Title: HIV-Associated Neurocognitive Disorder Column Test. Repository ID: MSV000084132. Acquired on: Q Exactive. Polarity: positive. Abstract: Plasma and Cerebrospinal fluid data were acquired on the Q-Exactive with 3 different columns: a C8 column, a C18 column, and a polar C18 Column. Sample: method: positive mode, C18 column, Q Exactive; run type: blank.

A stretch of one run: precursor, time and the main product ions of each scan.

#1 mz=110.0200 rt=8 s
51.940:38 67.935:103 68.935:36 68.943:187 68.998:31 69.934:24 69.943:23 72.937:97 77.999:46 81.070:22 87.004:999 87.047:22 88.004:43 90.948:55 96.009:176 97.010:52 99.014:27 100.024:23 105.003:36 110.020:34

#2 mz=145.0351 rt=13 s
62.929:89 84.960:232 97.008:70 102.970:53 103.955:48 116.972:20 120.023:22 120.981:30 121.966:422 122.019:999 128.019:67 145.035:112

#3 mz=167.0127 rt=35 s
56.965:27 84.960:999 85.945:32 102.970:266 105.963:94 107.049:23 115.970:28 116.966:154 120.981:130 125.965:39 125.986:39 126.972:49 139.982:127 140.951:31 142.967:88 142.978:82 143.996:103 144.961:46 144.983:39 149.023:409 149.940:65 156.957:33

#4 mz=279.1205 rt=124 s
57.070:44 71.086:61 84.960:41 149.023:999 221.270:32 279.121:378

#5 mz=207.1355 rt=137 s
69.045:20 84.960:321 102.970:67 115.964:999 116.972:54 119.085:26 120.981:36 125.987:39 133.975:495 134.973:22 143.997:166 156.991:115 162.007:22 165.991:67 167.013:35 184.002:154 207.136:370

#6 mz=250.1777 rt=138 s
121.101:81 123.080:47 180.824:57 209.078:60 226.922:65 226.954:61 250.178:999

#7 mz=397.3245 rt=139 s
52.934:24 130.954:32 167.081:35 195.152:42 379.314:999 380.317:143 397.325:236

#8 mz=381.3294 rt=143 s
123.041:55 129.048:172 145.043:155 147.145:52 209.077:48 267.143:49 363.320:67 381.330:999

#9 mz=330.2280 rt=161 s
153.003:82 155.019:205 171.014:999 172.014:33 194.030:45 221.102:30 223.118:76 239.113:287 240.115:23 307.212:155

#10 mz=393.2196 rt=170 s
57.070:32 71.086:40 89.060:48 132.049:32 145.107:35 149.024:113 150.027:81 284.934:34 307.136:118 309.151:249 311.166:158 325.147:61 327.161:161 329.177:999 330.181:90 347.188:446 348.193:41 352.194:116 370.204:84 370.875:38

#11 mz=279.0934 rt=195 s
57.070:93 149.023:999 167.034:81 219.057:171 279.092:474

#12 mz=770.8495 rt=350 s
90.977:492 158.964:522 226.951:999 294.939:44 362.926:139 430.915:36 557.375:22 677.804:20
